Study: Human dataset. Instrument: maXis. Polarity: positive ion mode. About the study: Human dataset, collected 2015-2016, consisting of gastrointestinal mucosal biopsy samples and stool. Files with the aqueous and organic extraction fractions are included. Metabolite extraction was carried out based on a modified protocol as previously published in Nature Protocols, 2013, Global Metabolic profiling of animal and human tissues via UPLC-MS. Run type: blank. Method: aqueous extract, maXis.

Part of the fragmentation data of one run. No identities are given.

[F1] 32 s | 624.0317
477.9873 (4) 540.0040 (12) 558.0137 (4) 622.0287 (100)

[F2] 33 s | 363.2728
104.9816 (10) 118.9942 (14) 121.0129 (86) 122.0132 (12) 123.0027 (12) 132.1431 (8) 137.0074 (100) 139.0016 (11) 153.0019 (56) 153.0356 (6) 154.0011 (8) 155.0153 (21) 156.0182 (10) 157.0156 (9) 162.9764 (7) 171.0144 (49) 214.9000 (7) 231.0191 (7) 233.1323 (13) 251.1471 (30) 267.1442 (7) 268.1500 (9)

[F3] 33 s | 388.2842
101.0592 (14) 111.0416 (30) 123.0086 (100) 125.0046 (13) 129.0538 (33) 137.0235 (22) 139.0031 (77) 141.0007 (12) 141.0197 (14) 149.0217 (22) 153.0193 (32) 154.9966 (31) 155.0174 (15) 157.0136 (66) 164.0388 (18) 167.0355 (30) 173.0081 (36) 181.0484 (21) 191.0677 (11) 209.0802 (16) 235.1358 (17) 253.1445 (32)

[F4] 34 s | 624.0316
477.9876 (5) 540.0038 (11) 558.0145 (4) 622.0283 (100)

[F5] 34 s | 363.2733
118.9960 (16) 121.0125 (88) 122.0124 (13) 123.0092 (15) 137.0080 (100) 138.0084 (11) 139.0040 (12) 149.0222 (10) 153.0029 (35) 154.0020 (10) 155.0181 (18) 156.0180 (15) 157.0201 (11) 171.0144 (27) 172.0167 (9) 228.0257 (7) 233.1351 (29) 235.1385 (8) 251.1481 (14) 252.1551 (10) 267.1454 (19) 363.2759 (9)

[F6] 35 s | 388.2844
101.0584 (30) 111.0449 (29) 123.0084 (100) 125.0053 (13) 129.0553 (27) 139.0037 (73) 141.0009 (19) 141.0181 (19) 151.0377 (14) 153.0173 (19) 154.9986 (33) 157.0133 (73) 163.0401 (13) 167.0366 (18) 171.0258 (11) 173.0095 (47) 174.0103 (18) 177.0561 (13) 181.0498 (13) 199.0576 (11) 235.1338 (23) 253.1444 (36)

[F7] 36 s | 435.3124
112.9140 (6) 142.0493 (5) 149.0253 (7) 149.0416 (6) 151.0286 (5) 164.9860 (5) 172.9526 (4) 178.9995 (5) 193.0518 (48) 194.0547 (7) 195.0474 (7) 209.0476 (100) 211.0467 (13) 211.0551 (6) 212.0573 (5) 212.9978 (5) 251.1436 (4) 305.1777 (15) 321.1690 (12) 322.1732 (8) 359.1878 (5) 417.3008 (4)

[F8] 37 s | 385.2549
101.0593 (22) 111.0442 (27) 121.0110 (27) 123.0085 (100) 129.0511 (16) 137.0070 (20) 137.0229 (21) 139.0025 (62) 149.0222 (17) 151.0372 (22) 153.0188 (22) 154.9994 (31) 157.0135 (67) 163.0372 (26) 171.0321 (29) 173.0119 (53) 181.0492 (27) 191.0696 (14) 235.1347 (23) 246.1350 (14) 253.1460 (40) 323.2179 (14)

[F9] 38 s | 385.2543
101.0587 (14) 111.0423 (14) 121.0109 (33) 123.0082 (100) 137.0037 (26) 137.0246 (14) 139.0036 (71) 152.9996 (15) 153.0211 (23) 154.9979 (26) 157.0131 (75) 163.0407 (22) 165.0204 (15) 171.0270 (32) 173.0085 (60) 177.0554 (16) 181.0511 (21) 199.0641 (15) 235.1317 (18) 251.1571 (15) 253.1466 (35) 271.1536 (15)

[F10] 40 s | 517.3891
153.0036 (16) 164.9823 (20) 174.0050 (11) 179.0003 (100) 180.9797 (25) 194.9942 (73) 195.9961 (22) 196.9732 (25) 197.0099 (43) 198.0206 (12) 198.9884 (36) 210.9909 (33) 213.0068 (46) 214.9892 (16) 219.0304 (12) 226.2462 (11) 229.0041 (34) 230.9042 (11) 243.9786 (11) 277.1125 (13) 441.2216 (12) 517.3925 (53)

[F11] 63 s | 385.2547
101.0634 (14) 111.0441 (12) 121.0135 (23) 123.0088 (66) 129.0542 (33) 137.0061 (11) 137.0255 (13) 139.0034 (100) 153.0195 (38) 154.9993 (17) 157.0148 (40) 163.0373 (20) 167.0337 (11) 171.0134 (15) 171.0308 (14) 173.0102 (46) 181.0499 (27) 191.0712 (11) 199.0615 (11) 235.1327 (29) 253.1432 (43) 332.2140 (11)

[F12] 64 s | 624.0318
393.9691 (4) 477.9868 (5) 540.0042 (13) 558.0146 (5) 622.0283 (100)

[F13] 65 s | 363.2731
118.9970 (16) 120.9941 (22) 121.0138 (100) 122.0161 (17) 123.0092 (20) 137.0071 (60) 138.0083 (32) 138.9851 (9) 139.0033 (30) 139.0230 (10) 151.0365 (9) 153.0022 (94) 155.0169 (29) 156.0231 (9) 157.0109 (13) 171.0129 (29) 211.0250 (10) 233.1376 (16) 235.1357 (10) 251.1501 (23) 252.1461 (11) 267.1416 (10)

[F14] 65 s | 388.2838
101.0586 (22) 111.0435 (23) 121.0111 (17) 123.0080 (100) 124.0106 (10) 129.0537 (24) 137.0083 (10) 139.0033 (75) 141.0181 (12) 149.0228 (12) 153.0193 (18) 154.9971 (38) 157.0141 (42) 163.0414 (18) 173.0103 (45) 177.0550 (11) 181.0491 (16) 185.0451 (22) 209.0797 (13) 235.1328 (23) 253.1436 (42) 254.1477 (11)

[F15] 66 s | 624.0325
393.9698 (3) 475.9928 (3) 477.9878 (5) 540.0039 (12) 558.0153 (4) 622.0282 (100)

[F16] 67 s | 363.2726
98.0943 (9) 104.9810 (14) 118.9977 (8) 119.9933 (8) 121.0133 (100) 133.1001 (8) 137.0079 (79) 138.0079 (11) 139.0039 (13) 140.0023 (12) 153.0040 (38) 154.0028 (10) 155.0160 (32) 167.0337 (12) 171.0129 (40) 172.0080 (11) 210.9934 (12) 227.0245 (8) 251.1492 (29) 252.1464 (11) 359.2464 (8) 363.2775 (8)

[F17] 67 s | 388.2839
101.0585 (23) 111.0425 (26) 120.9911 (9) 123.0082 (100) 124.0099 (10) 125.0046 (9) 129.0533 (19) 139.0040 (85) 141.0191 (14) 147.0633 (8) 151.0390 (10) 153.0183 (17) 154.9997 (37) 157.0144 (41) 173.0084 (34) 179.0397 (8) 181.0506 (11) 185.0427 (9) 199.0589 (9) 235.1322 (12) 253.1430 (40) 271.1512 (12)

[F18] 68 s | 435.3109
149.0248 (15) 169.0343 (7) 193.0510 (65) 194.0503 (23) 195.0492 (15) 209.0077 (7) 209.0467 (100) 210.0497 (22) 211.0611 (25) 212.0632 (7) 267.0405 (7) 273.9481 (8) 299.0617 (7) 305.1745 (22) 320.8783 (7) 321.1719 (25) 322.1706 (9) 335.1879 (7) 341.2231 (6) 358.1304 (7) 417.2965 (10) 435.3068 (12)

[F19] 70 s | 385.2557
101.0614 (20) 111.0431 (14) 120.9958 (17) 121.0113 (14) 123.0084 (100) 129.0546 (23) 137.0244 (14) 139.0035 (83) 151.0407 (16) 154.9980 (46) 157.0147 (67) 163.0357 (27) 167.0350 (19) 171.0285 (15) 172.0118 (15) 173.0069 (57) 174.9873 (13) 181.0521 (14) 235.1374 (20) 253.1435 (34) 271.1576 (15) 286.0477 (17)

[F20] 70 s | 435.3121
123.1040 (9) 133.0470 (9) 149.0260 (12) 149.0457 (14) 186.0373 (9) 193.0507 (58) 194.0499 (11) 194.9944 (10) 195.0487 (8) 209.0475 (100) 210.0485 (30) 211.0226 (9) 211.0493 (20) 226.9916 (11) 247.0811 (9) 305.1745 (15) 306.1790 (15) 311.1682 (10) 321.1726 (46) 322.1643 (9) 323.1253 (9) 417.3004 (12)

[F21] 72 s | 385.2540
45.0076 (11) 83.0888 (13) 101.0588 (26) 111.0416 (18) 121.0125 (18) 123.0090 (92) 129.0551 (32) 137.0203 (18) 139.0024 (100) 145.1004 (12) 154.9979 (25) 157.0141 (39) 169.0397 (18) 173.0081 (28) 181.0513 (20) 235.1327 (23) 251.1438 (13) 253.1413 (33) 269.1366 (21) 283.0267 (14) 285.0434 (15) 332.9425 (11)

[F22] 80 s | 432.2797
118.0276 (14) 120.0820 (12) 132.9603 (12) 133.1035 (11) 185.1138 (13) 193.0213 (12) 193.0533 (62) 194.9925 (11) 199.9918 (12) 205.0239 (12) 209.0462 (100) 211.0242 (14) 214.9870 (12) 225.0476 (20) 235.0612 (12) 285.8865 (11) 309.1554 (15) 321.1698 (17) 335.1112 (11) 339.2359 (11) 346.1500 (12) 369.8330 (13)

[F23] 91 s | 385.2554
95.8901 (20) 101.0587 (32) 111.0420 (26) 120.9937 (33) 121.0119 (39) 123.0083 (100) 129.0553 (20) 137.0096 (33) 139.0030 (85) 152.9999 (32) 153.0180 (21) 154.9986 (54) 157.0131 (43) 163.0373 (25) 171.0311 (22) 173.0086 (38) 181.0491 (22) 185.0411 (25) 195.0624 (21) 235.1342 (33) 251.1417 (20) 253.1420 (34)

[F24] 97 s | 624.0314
477.9896 (5) 540.0046 (12) 558.0159 (5) 622.0285 (100)

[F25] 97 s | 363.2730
104.9800 (9) 118.9948 (16) 121.0129 (100) 123.0070 (17) 123.9922 (8) 137.0074 (61) 138.0085 (12) 153.0024 (55) 154.0045 (17) 155.0188 (13) 157.0129 (12) 171.0125 (37) 185.1120 (15) 193.0149 (10) 199.1438 (9) 209.0095 (10) 209.0492 (9) 210.9924 (9) 227.0216 (13) 233.1347 (10) 251.1524 (12) 363.2772 (15)

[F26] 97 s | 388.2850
101.0585 (18) 111.0437 (17) 121.0130 (21) 123.0085 (98) 129.0540 (22) 137.0212 (16) 139.0030 (100) 140.9998 (11) 151.0459 (12) 153.0200 (15) 154.9981 (29) 157.0141 (53) 163.0419 (18) 164.0399 (9) 173.0088 (28) 175.0078 (10) 175.0255 (9) 181.0489 (17) 191.0750 (9) 197.0762 (10) 235.1355 (16) 253.1441 (26)

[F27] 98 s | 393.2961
118.0856 (10) 125.0013 (10) 130.9896 (11) 134.0927 (11) 149.0205 (27) 179.0441 (13) 180.0563 (11) 193.0508 (12) 194.8973 (10) 194.9972 (13) 214.1134 (11) 243.0267 (11) 245.0692 (12) 254.0313 (10) 259.1448 (11) 279.1842 (10) 281.0539 (11) 311.1683 (12) 340.0747 (12) 341.9835 (13) 344.6906 (11) 393.2953 (100)

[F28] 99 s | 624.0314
393.9695 (4) 477.9879 (5) 540.0045 (11) 558.0151 (4) 622.0287 (100)

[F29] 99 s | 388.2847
111.0422 (19) 115.9582 (9) 120.9933 (10) 121.0153 (14) 123.0072 (100) 124.0085 (14) 129.0557 (19) 130.0580 (10) 139.0035 (69) 153.0013 (14) 153.0198 (13) 154.9987 (27) 157.0136 (32) 163.0400 (11) 173.0095 (26) 174.0094 (9) 181.0499 (15) 185.0466 (9) 191.0703 (12) 235.1335 (16) 253.1428 (12) 254.1449 (12)

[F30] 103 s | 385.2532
101.0595 (12) 111.0411 (9) 118.9955 (13) 121.0159 (15) 122.0147 (14) 123.0082 (100) 129.0547 (27) 137.0053 (12) 139.0050 (63) 153.0021 (13) 153.0190 (14) 154.9995 (22) 157.0156 (40) 158.9918 (8) 173.0084 (32) 177.0560 (13) 181.0505 (20) 199.0651 (11) 235.1318 (11) 251.1486 (10) 253.1466 (14) 363.2701 (9)

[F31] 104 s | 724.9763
102.0691 (9) 124.0785 (24) 133.0877 (12) 155.1060 (8) 177.1091 (13) 185.1218 (12) 190.1206 (8) 214.2734 (8) 265.1566 (8) 280.1548 (9) 339.1699 (8) 569.3052 (8) 582.0193 (10) 602.0175 (13) 637.9514 (12) 681.9515 (11) 683.9495 (17) 685.9547 (11) 701.9561 (100) 702.9550 (12) 703.9611 (28) 711.9529 (12)

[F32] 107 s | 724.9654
102.0646 (77) 113.0586 (11) 117.0877 (10) 124.0775 (57) 131.0679 (19) 133.0837 (100) 144.0736 (34) 146.0917 (35) 155.0955 (17) 166.0885 (22) 175.0947 (28) 177.1090 (70) 178.1127 (11) 188.0988 (17) 193.1042 (15) 199.1232 (12) 221.1349 (18) 245.1344 (15) 525.2810 (11) 701.9492 (42) 702.9474 (11) 703.9488 (28)

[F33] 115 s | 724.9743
124.0874 (8) 133.0834 (13) 168.1042 (14) 177.1112 (8) 182.0516 (8) 199.1270 (8) 208.1294 (9) 254.1422 (12) 323.2220 (7) 489.5194 (8) 560.9905 (10) 582.0063 (16) 602.0162 (8) 681.9423 (8) 683.9466 (21) 685.9501 (13) 701.9554 (100) 702.9583 (20) 703.9574 (46) 704.9627 (14) 711.9712 (10) 713.9561 (10)

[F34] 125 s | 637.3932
102.0693 (6) 133.0818 (10) 159.0444 (6) 199.1325 (10) 200.1313 (6) 242.9555 (7) 250.8889 (6) 252.0047 (8) 257.1074 (6) 258.9913 (6) 295.1353 (6) 371.1759 (9) 419.2192 (7) 468.1955 (12) 469.2048 (100) 470.2055 (26) 471.2050 (9) 507.2866 (7) 512.1153 (6) 603.3475 (6) 613.3539 (5) 622.0256 (7)

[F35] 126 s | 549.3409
161.1345 (6) 174.0080 (6) 185.1084 (7) 199.0877 (7) 202.9911 (7) 228.9877 (7) 267.0049 (7) 279.2176 (6) 317.1368 (6) 333.1569 (6) 334.9297 (7) 363.1486 (6) 379.1429 (8) 380.1456 (6) 381.1537 (100) 382.1597 (16) 383.1570 (19) 394.2976 (6) 399.2689 (7) 425.1588 (7) 547.3348 (9) 549.3358 (8)

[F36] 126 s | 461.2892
118.0924 (5) 141.0941 (6) 147.1164 (5) 149.0515 (4) 170.9721 (6) 221.1570 (5) 231.8632 (5) 243.1167 (7) 244.9706 (5) 275.0927 (5) 275.1735 (5) 292.0916 (11) 293.0144 (5) 293.1024 (100) 295.1068 (10) 328.9330 (5) 333.7739 (6) 344.9234 (5) 362.1745 (5) 395.7932 (5) 423.2224 (5) 459.3238 (5)

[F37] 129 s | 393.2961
122.0302 (10) 141.0162 (12) 149.0233 (18) 150.0702 (12) 159.0070 (13) 162.1277 (12) 165.0437 (11) 165.1229 (11) 169.1083 (12) 195.1251 (18) 205.0781 (11) 227.0547 (14) 232.1055 (15) 255.1808 (13) 281.1670 (23) 329.1726 (18) 346.1946 (11) 347.1889 (11) 352.9921 (14) 357.9427 (11) 375.1735 (12) 393.2968 (100)

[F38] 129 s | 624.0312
477.9886 (4) 540.0046 (11) 558.0162 (4) 622.0289 (100)

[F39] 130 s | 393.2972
56.0077 (7) 74.0161 (8) 116.0022 (8) 122.9939 (8) 123.0291 (9) 134.0190 (8) 149.0222 (12) 171.0006 (8) 175.0269 (7) 187.1179 (7) 191.0731 (7) 216.2393 (8) 217.1171 (8) 225.0614 (7) 239.9104 (8) 251.1162 (7) 268.9020 (8) 281.1693 (15) 309.1871 (7) 321.9762 (7) 376.2870 (7) 393.2938 (100)

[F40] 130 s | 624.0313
393.9697 (3) 477.9882 (5) 540.0057 (12) 558.0144 (4) 622.0291 (100)

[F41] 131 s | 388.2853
57.0343 (17) 101.0593 (31) 111.0438 (20) 115.9643 (17) 123.0081 (100) 129.0547 (24) 137.0088 (30) 139.0038 (64) 141.0028 (17) 141.0167 (18) 153.0218 (19) 154.9990 (29) 157.0143 (56) 158.0110 (23) 171.0265 (29) 173.0086 (48) 181.0521 (32) 185.0426 (19) 235.1349 (25) 253.1439 (24) 254.1494 (25) 271.1530 (36)

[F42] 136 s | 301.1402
68.9910 (4) 91.0538 (22) 103.0541 (4) 104.9511 (5) 120.8669 (4) 145.0934 (4) 147.0778 (4) 149.9508 (5) 165.9759 (7) 169.1315 (4) 171.0809 (4) 172.9607 (4) 185.0919 (4) 203.1809 (5) 207.1669 (3) 211.1080 (4) 212.2365 (100) 213.1316 (6) 213.2433 (4) 230.1200 (4) 243.1018 (4) 285.2181 (3)

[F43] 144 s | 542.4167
133.0839 (14) 134.0840 (8) 146.0868 (9) 147.1120 (7) 163.0683 (7) 176.0652 (7) 199.2000 (8) 201.0785 (7) 259.0934 (7) 267.0338 (7) 271.1356 (9) 301.1410 (11) 335.1602 (9) 343.2263 (7) 350.1641 (7) 351.1447 (7) 357.1859 (10) 383.0363 (7) 399.1674 (7) 493.2536 (7) 539.3491 (100) 540.3482 (67)

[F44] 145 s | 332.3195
91.0511 (20) 92.0699 (5) 93.0644 (5) 96.9801 (6) 105.0666 (6) 119.0800 (5) 124.0902 (5) 133.1006 (5) 137.0028 (8) 145.0936 (9) 148.0802 (5) 165.1100 (6) 173.1305 (5) 179.8880 (6) 196.8748 (7) 201.1580 (7) 215.0619 (5) 240.2603 (100) 241.2614 (22) 289.2111 (10) 291.1546 (5) 332.3205 (66)

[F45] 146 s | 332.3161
91.0489 (18) 92.0501 (10) 95.0434 (11) 103.0092 (11) 135.0791 (11) 149.0141 (16) 159.0833 (12) 165.1097 (10) 173.1526 (11) 182.0658 (10) 201.1183 (18) 212.2216 (10) 225.9388 (11) 239.1747 (12) 240.2591 (95) 240.3008 (12) 241.2595 (15) 242.2679 (9) 255.2044 (10) 289.1112 (11) 293.2043 (10) 332.3155 (100)

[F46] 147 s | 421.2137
123.1146 (17) 125.0926 (14) 133.0857 (14) 149.0190 (23) 150.9810 (14) 154.9364 (14) 157.0840 (13) 185.1091 (25) 201.0675 (13) 209.1806 (17) 214.1312 (17) 221.0442 (14) 281.1612 (35) 293.1217 (15) 302.1273 (14) 311.1311 (30) 335.1108 (18) 337.1221 (17) 404.2249 (15) 405.2430 (83) 405.2950 (17) 419.2593 (100)

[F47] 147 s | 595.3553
107.0815 (8) 111.0420 (6) 127.0358 (6) 150.1274 (9) 215.0776 (6) 275.0570 (6) 283.2099 (19) 301.1349 (10) 302.1284 (9) 304.1276 (9) 313.2175 (7) 319.2130 (12) 335.1103 (15) 336.1106 (9) 343.2159 (10) 345.2174 (7) 363.9818 (6) 425.1552 (8) 458.0123 (6) 570.9654 (6) 574.3235 (6) 595.3557 (100)

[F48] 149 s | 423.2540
109.0631 (6) 127.1052 (7) 140.0702 (7) 150.0178 (6) 180.0117 (7) 184.0639 (9) 186.1218 (7) 223.9740 (8) 260.9294 (6) 281.1607 (10) 289.3437 (7) 307.1193 (6) 311.1310 (15) 339.2003 (6) 367.1092 (6) 375.2315 (8) 380.4201 (6) 405.2427 (18) 406.2454 (8) 420.2947 (8) 421.2726 (17) 423.2538 (100)

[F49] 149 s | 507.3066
106.9889 (7) 124.1245 (7) 142.0580 (8) 163.0258 (9) 171.0638 (14) 179.1354 (7) 194.9700 (7) 213.1520 (8) 218.1345 (7) 243.1100 (7) 247.9375 (8) 251.1181 (7) 256.1196 (8) 285.0321 (7) 295.0586 (9) 335.2072 (7) 337.1397 (8) 343.1434 (7) 343.1803 (7) 367.1396 (7) 414.1964 (7) 507.3045 (100)

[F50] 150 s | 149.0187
92.0489 (9) 93.0259 (12) 105.0536 (8) 105.9495 (64) 106.0625 (3) 106.9507 (7) 106.9692 (9) 109.0453 (4) 116.9680 (5) 121.0257 (15) 122.0284 (5) 123.9593 (100) 123.9927 (4) 124.9607 (13) 133.9545 (70) 134.9585 (8) 149.0176 (30)

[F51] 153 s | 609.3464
95.0853 (24) 107.0846 (43) 147.0558 (24) 149.1331 (66) 150.1394 (39) 172.0155 (23) 191.1415 (23) 257.0250 (25) 301.1478 (29) 311.2598 (23) 311.3304 (26) 313.2167 (37) 321.2422 (45) 327.2318 (40) 328.2499 (22) 329.2155 (22) 368.1696 (23) 375.1670 (28) 393.3091 (27) 459.1947 (22) 517.6568 (22) 609.3449 (100)

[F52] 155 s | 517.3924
149.1315 (22) 164.9853 (46) 165.9850 (15) 166.9796 (24) 178.9998 (81) 180.9822 (21) 182.9772 (18) 194.9954 (100) 195.9978 (15) 196.9755 (34) 197.0118 (69) 198.9897 (26) 210.9925 (35) 213.0054 (41) 214.0058 (18) 214.9874 (36) 229.0016 (64) 230.0040 (22) 295.1205 (34) 296.1187 (14) 311.1239 (19) 517.3901 (50)

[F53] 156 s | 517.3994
149.1355 (20) 164.9874 (56) 179.0042 (100) 180.0040 (26) 180.9818 (35) 194.9990 (85) 195.9951 (14) 196.9805 (26) 197.0135 (83) 198.9941 (32) 210.9942 (49) 213.0106 (49) 214.0078 (21) 214.9912 (36) 229.0057 (56) 230.9892 (17) 277.1135 (24) 293.1062 (18) 295.1237 (44) 309.1403 (34) 310.1379 (17) 517.4020 (66)

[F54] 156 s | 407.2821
129.1171 (6) 139.0895 (5) 142.0968 (6) 176.2178 (5) 177.1135 (5) 179.0312 (5) 203.0226 (5) 216.2691 (6) 227.2082 (5) 243.2076 (6) 247.0198 (5) 281.1776 (20) 282.1805 (7) 295.1563 (9) 297.1735 (8) 304.6858 (5) 331.3399 (5) 347.2069 (5) 370.3326 (5) 383.1879 (6) 385.1749 (5) 407.2839 (100)

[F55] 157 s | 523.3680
89.9391 (5) 97.0298 (6) 137.0691 (9) 147.1213 (8) 163.9043 (6) 180.0007 (5) 186.0918 (6) 199.0125 (7) 199.1443 (7) 230.0093 (6) 246.0429 (9) 254.9175 (6) 295.2531 (6) 301.1501 (6) 319.2195 (6) 322.2490 (6) 359.2471 (6) 394.3419 (5) 414.2847 (6) 439.1404 (6) 521.3528 (7) 523.3660 (100)

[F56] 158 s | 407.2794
103.0406 (2) 109.1004 (2) 119.0461 (2) 127.1162 (2) 129.0553 (2) 147.0143 (2) 226.0278 (2) 269.0024 (3) 277.1484 (4) 281.1732 (17) 283.1794 (3) 285.0164 (2) 295.1526 (6) 327.2256 (7) 352.2714 (2) 356.3197 (2) 365.1708 (2) 389.2756 (2) 405.2100 (3) 405.2685 (3) 405.2997 (7) 407.2796 (100)

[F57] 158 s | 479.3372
96.0468 (2) 133.0901 (2) 151.1499 (2) 185.1150 (3) 193.0169 (2) 261.1193 (2) 299.0752 (2) 304.2746 (2) 309.1224 (2) 336.2659 (2) 380.3619 (2) 411.2748 (2) 417.3748 (2) 419.4362 (2) 449.3011 (3) 451.3469 (2) 469.1843 (2) 471.9871 (2) 476.2748 (3) 476.8318 (2) 477.3107 (3) 479.3376 (100)

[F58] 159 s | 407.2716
109.1017 (1) 138.9827 (1) 149.0961 (1) 169.0455 (1) 170.9944 (1) 181.0561 (1) 192.0229 (1) 201.0820 (1) 216.7576 (1) 251.0578 (1) 258.9248 (1) 281.1686 (8) 282.1699 (1) 295.1475 (9) 296.1508 (2) 327.2217 (2) 363.1853 (1) 373.2304 (1) 375.8051 (1) 392.1555 (1) 405.2834 (1) 407.2716 (100)

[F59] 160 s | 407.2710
123.0892 (1) 124.1168 (1) 138.0068 (1) 149.0204 (1) 167.0727 (1) 169.0439 (2) 200.8700 (1) 251.1439 (1) 261.9489 (1) 281.1682 (14) 282.1723 (2) 284.1745 (2) 293.2292 (1) 295.1457 (10) 295.2852 (1) 296.1515 (2) 318.1206 (1) 327.2198 (2) 366.2856 (2) 387.2572 (1) 405.2895 (1) 407.2709 (100)

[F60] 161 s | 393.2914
106.0727 (6) 109.1010 (5) 111.1141 (4) 124.1190 (4) 142.0074 (4) 142.0382 (4) 149.0203 (7) 154.1251 (5) 158.9948 (5) 172.1073 (4) 199.0374 (4) 214.2504 (6) 226.0464 (5) 245.2224 (4) 278.1122 (4) 281.1676 (12) 301.2123 (5) 316.1207 (6) 341.3215 (5) 351.2120 (4) 391.3870 (4) 393.2907 (100)
